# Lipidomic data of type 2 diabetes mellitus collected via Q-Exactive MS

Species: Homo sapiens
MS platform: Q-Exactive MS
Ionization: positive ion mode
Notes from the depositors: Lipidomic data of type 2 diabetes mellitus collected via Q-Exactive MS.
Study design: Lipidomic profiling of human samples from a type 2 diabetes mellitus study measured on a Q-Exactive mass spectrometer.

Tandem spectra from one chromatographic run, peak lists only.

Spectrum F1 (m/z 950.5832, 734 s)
strong (>30%): 184.073
medium (5-30%): 86.097 125.000 756.553
weak (<5%): 757.557

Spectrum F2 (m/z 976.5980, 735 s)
strong (>30%): 184.073
medium (5-30%): 86.097 125.000 782.568
weak (<5%): 783.571

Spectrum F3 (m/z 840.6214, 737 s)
strong (>30%): 184.073
medium (5-30%): 86.097 125.000 625.520 782.568

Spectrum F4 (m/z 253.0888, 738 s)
strong (>30%): 59.061 108.927 116.968 168.984 195.036
medium (5-30%): 92.022 126.937 132.963 193.003

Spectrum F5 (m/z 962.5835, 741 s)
strong (>30%): 184.073
medium (5-30%): 86.097 125.000 768.553
weak (<5%): 769.557

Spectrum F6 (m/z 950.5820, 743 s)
strong (>30%): 184.073
medium (5-30%): 86.097 125.000 756.553 757.559

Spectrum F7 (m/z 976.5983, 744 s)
strong (>30%): 184.073
medium (5-30%): 86.097 125.000 782.568 783.571

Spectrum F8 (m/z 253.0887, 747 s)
strong (>30%): 59.061 108.927 116.968 195.036
medium (5-30%): 126.937 132.963 168.984
weak (<5%): 92.019

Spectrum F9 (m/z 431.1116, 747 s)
strong (>30%): 116.968 195.036 237.083
medium (5-30%): 134.096 134.978 165.091
weak (<5%): 92.020

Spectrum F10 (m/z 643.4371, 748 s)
strong (>30%): 195.036 217.018
medium (5-30%): 116.968 196.039 449.407

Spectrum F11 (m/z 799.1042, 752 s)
strong (>30%): 217.018
medium (5-30%): 184.073 324.362 411.046
weak (<5%): 92.019

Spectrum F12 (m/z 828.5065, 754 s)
strong (>30%): 184.073
medium (5-30%): 86.097 125.000

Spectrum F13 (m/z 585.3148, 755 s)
strong (>30%): 116.968 195.036
medium (5-30%): 102.055 256.263 385.274

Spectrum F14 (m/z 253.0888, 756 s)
strong (>30%): 59.061 108.927 116.968 195.036
medium (5-30%): 126.937 132.963 168.984

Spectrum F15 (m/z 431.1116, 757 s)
strong (>30%): 116.968 195.036 237.083
medium (5-30%): 92.024 134.978 165.091

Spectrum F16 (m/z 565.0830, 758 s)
strong (>30%): 116.968 195.036 371.054
medium (5-30%): 268.949 310.996 329.007

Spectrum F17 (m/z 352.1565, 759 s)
strong (>30%): 324.150
medium (5-30%): 83.061 92.022 109.045 123.024 138.071 148.056 150.071 162.071 179.098 191.097 212.087 239.097 253.113 266.109 281.132 325.154 352.157
weak (<5%): 70.053 105.070 118.065

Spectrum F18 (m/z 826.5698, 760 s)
strong (>30%): 184.073
medium (5-30%): 86.097 125.000 826.571
weak (<5%): 92.023

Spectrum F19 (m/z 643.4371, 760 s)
strong (>30%): 116.968 195.036 217.018
medium (5-30%): 196.039 449.408

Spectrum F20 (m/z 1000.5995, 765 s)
strong (>30%): 184.073
medium (5-30%): 86.097 125.000 806.568 807.572

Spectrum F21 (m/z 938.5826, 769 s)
strong (>30%): 184.073
medium (5-30%): 86.097 125.000 744.553
weak (<5%): 745.554

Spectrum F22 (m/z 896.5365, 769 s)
strong (>30%): 86.097 146.982 645.485 828.550
medium (5-30%): 92.024 184.073 646.486 769.469 829.549
weak (<5%): 67.055 91.055

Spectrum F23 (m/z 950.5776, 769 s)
strong (>30%): 184.073
medium (5-30%): 86.097 125.000 756.555
weak (<5%): 92.023

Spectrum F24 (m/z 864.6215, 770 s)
strong (>30%): 184.073
medium (5-30%): 86.097 125.000 806.568
weak (<5%): 807.574

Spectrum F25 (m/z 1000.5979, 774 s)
strong (>30%): 184.073
medium (5-30%): 86.097 125.000 806.569 807.572

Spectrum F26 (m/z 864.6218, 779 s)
strong (>30%): 184.073
medium (5-30%): 86.097 125.000 806.568

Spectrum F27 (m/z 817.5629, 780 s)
strong (>30%): 184.073
medium (5-30%): 86.097 125.000 146.982 645.485 806.567
weak (<5%): 60.081

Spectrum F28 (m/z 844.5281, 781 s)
strong (>30%): 86.097 162.955 184.073 785.450 844.524
medium (5-30%): 71.073 786.449
weak (<5%): 91.055 92.879 125.000 431.947 570.554

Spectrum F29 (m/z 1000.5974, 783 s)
strong (>30%): 184.073
medium (5-30%): 86.097 125.000 806.568
weak (<5%): 807.571

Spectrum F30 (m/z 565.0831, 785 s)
strong (>30%): 116.968 195.036 371.054
medium (5-30%): 89.060 268.949 329.006
weak (<5%): 92.023 118.984 133.086 310.996 372.057

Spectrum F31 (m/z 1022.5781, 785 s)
strong (>30%): 146.982 645.484 828.550
medium (5-30%): 86.097 92.021 184.074 623.501 646.485 769.478 829.554
weak (<5%): 81.071 92.063 95.086

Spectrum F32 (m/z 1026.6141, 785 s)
strong (>30%): 184.073 832.584
medium (5-30%): 86.097 125.000 833.588

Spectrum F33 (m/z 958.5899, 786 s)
strong (>30%): 184.073
medium (5-30%): 86.097 125.000 764.557
weak (<5%): 92.019 765.554

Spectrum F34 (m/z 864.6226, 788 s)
strong (>30%): 184.073
medium (5-30%): 86.097 125.000 806.568

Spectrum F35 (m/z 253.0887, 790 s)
strong (>30%): 59.061 108.927 116.968 168.984 195.036
medium (5-30%): 126.937 132.963 150.956

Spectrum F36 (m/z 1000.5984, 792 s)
strong (>30%): 184.073 806.568
medium (5-30%): 86.097 125.000 807.571

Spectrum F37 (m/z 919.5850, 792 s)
strong (>30%): 542.490 725.556
medium (5-30%): 86.097 146.982 543.492 666.480 726.561
weak (<5%): 667.490

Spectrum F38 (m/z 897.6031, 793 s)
strong (>30%): 184.073
medium (5-30%): 86.097 125.000 703.574

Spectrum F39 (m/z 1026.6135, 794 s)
strong (>30%): 184.073 832.584
medium (5-30%): 86.097 125.000 833.587

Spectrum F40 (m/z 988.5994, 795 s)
strong (>30%): 184.073
medium (5-30%): 86.097 125.000 794.567
weak (<5%): 185.077 795.569
